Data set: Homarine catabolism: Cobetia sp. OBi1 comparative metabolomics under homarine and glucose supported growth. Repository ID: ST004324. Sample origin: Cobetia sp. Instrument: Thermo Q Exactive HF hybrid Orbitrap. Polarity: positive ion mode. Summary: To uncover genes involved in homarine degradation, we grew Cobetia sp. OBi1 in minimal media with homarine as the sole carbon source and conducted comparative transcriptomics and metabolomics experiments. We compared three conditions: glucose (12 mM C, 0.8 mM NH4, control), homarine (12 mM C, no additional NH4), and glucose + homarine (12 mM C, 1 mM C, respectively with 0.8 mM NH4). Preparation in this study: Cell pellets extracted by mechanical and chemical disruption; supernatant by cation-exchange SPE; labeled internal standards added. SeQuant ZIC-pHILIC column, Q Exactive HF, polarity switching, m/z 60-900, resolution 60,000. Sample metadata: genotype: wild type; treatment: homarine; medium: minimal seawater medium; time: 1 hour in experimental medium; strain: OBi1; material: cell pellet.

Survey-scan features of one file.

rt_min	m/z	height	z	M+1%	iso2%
4.65	84.045	1.2e4	-	-	-
4.65	123.100	1.0e4	-	-	-
4.65	218.154	9.0e3	-	-	-
4.67	518.085	8.4e4	-	-	-
4.67	290.085	4.5e4	-	-	-
4.67	531.070	2.5e4	-	-	-
4.67	295.071	2.1e4	-	-	-
4.67	428.276	1.6e4	-	-	-
4.67	126.091	9.8e3	-	-	-
4.67	304.985	9.6e3	-	-	-
4.68	84.058	7.2e4	-	-	-
4.68	124.087	6.5e4	-	-	-
4.68	568.128	5.4e4	-	-	-
4.68	523.070	3.7e4	-	-	-
4.68	420.332	3.1e4	-	-	-
4.68	241.155	3.1e4	-	-	-
4.68	576.137	2.6e4	-	-	-
4.68	265.104	2.2e4	-	-	-
4.68	102.067	2.2e4	-	-	-
4.68	182.073	1.9e4	-	-	-
4.68	480.195	1.9e4	-	-	-
4.68	309.031	1.7e4	-	-	-
4.68	438.379	1.4e4	-	-	-
4.68	178.072	1.3e4	-	-	-
4.68	233.112	1.2e4	-	-	-
4.70	123.024	4.8e4	-	-	-
4.70	172.884	4.7e4	-	-	-
4.70	484.177	4.0e4	-	-	-
4.70	228.268	2.8e4	-	-	-
4.70	94.040	2.5e4	-	-	-
4.70	144.065	2.1e4	-	-	-
4.70	96.064	1.9e4	-	-	-
4.70	785.180	1.5e4	-	-	-
4.70	581.122	1.4e4	-	-	-
4.70	67.042	1.4e4	-	-	-
4.70	790.165	1.4e4	-	-	-
4.70	136.102	1.3e4	-	-	-
4.70	318.191	1.0e4	-	-	-
4.70	99.100	9.8e3	-	-	-
4.70	422.494	9.4e3	-	-	-
4.71	60.058	3.8e4	-	-	-
4.71	286.213	1.7e4	-	-	-
4.71	346.081	1.7e4	-	-	-
4.71	220.169	1.4e4	-	-	-
4.71	207.018	1.3e4	-	-	-
4.71	123.040	1.0e4	-	-	-
4.71	107.045	9.3e3	-	-	-
4.73	93.041	3.4e4	-	-	-
4.73	66.035	2.5e4	-	-	-
4.73	136.474	1.9e4	-	-	-
4.73	399.028	1.6e4	-	-	-
4.73	203.103	1.5e4	-	-	-
4.73	82.066	1.5e4	-	-	-
4.73	472.038	1.4e4	-	-	-
4.73	198.149	1.2e4	-	-	-
4.75	479.192	8.1e4	-	-	-
4.75	213.910	3.6e4	-	-	-
4.75	202.107	1.7e4	-	-	-
4.75	247.128	1.7e4	-	-	-
4.75	658.124	1.6e4	-	-	-
4.75	226.160	1.3e4	-	-	-
4.75	481.187	1.2e4	-	-	-
4.75	117.066	1.2e4	-	-	-
4.75	111.081	1.2e4	-	-	-
4.75	270.090	1.1e4	-	-	-
4.75	112.112	9.6e3	-	-	-
4.76	98.072	5.7e4	-	-	-
4.76	109.051	4.9e4	-	-	-
4.76	164.050	2.8e4	-	-	-
4.76	360.180	1.7e4	-	-	-
4.76	135.944	1.6e4	-	-	-
4.76	485.180	1.4e4	-	-	-
4.76	254.937	1.4e4	-	-	-
4.76	236.073	1.2e4	-	-	-
4.76	120.091	1.1e4	-	-	-
4.76	100.040	1.0e4	-	-	-
4.76	721.506	1.0e4	-	-	-
4.76	154.123	9.2e3	-	-	-
4.78	113.039	1.4e4	-	-	-
4.78	117.139	1.1e4	-	-	-
4.80	138.069	3.7e4	-	-	-
4.80	242.100	2.8e4	-	-	-
4.80	188.857	1.4e4	-	-	-
4.80	569.131	8.3e3	-	-	-
4.80	90.111	7.6e3	-	-	-
4.81	177.088	6.2e4	-	-	-
4.81	653.138	2.4e4	-	-	-
4.81	396.395	2.0e4	-	-	-
4.81	230.140	2.0e4	-	-	-
4.81	247.166	2.0e4	-	-	-
4.81	125.043	1.9e4	-	-	-
4.81	156.138	1.7e4	-	-	-
4.81	136.179	1.6e4	-	-	-
4.81	136.103	1.4e4	-	-	-
4.81	155.118	1.4e4	-	-	-
4.81	450.055	1.4e4	-	-	-
4.81	374.193	1.4e4	-	-	-
4.81	473.111	1.3e4	-	-	-
4.81	235.081	1.2e4	-	-	-
4.81	167.107	8.9e3	-	-	-
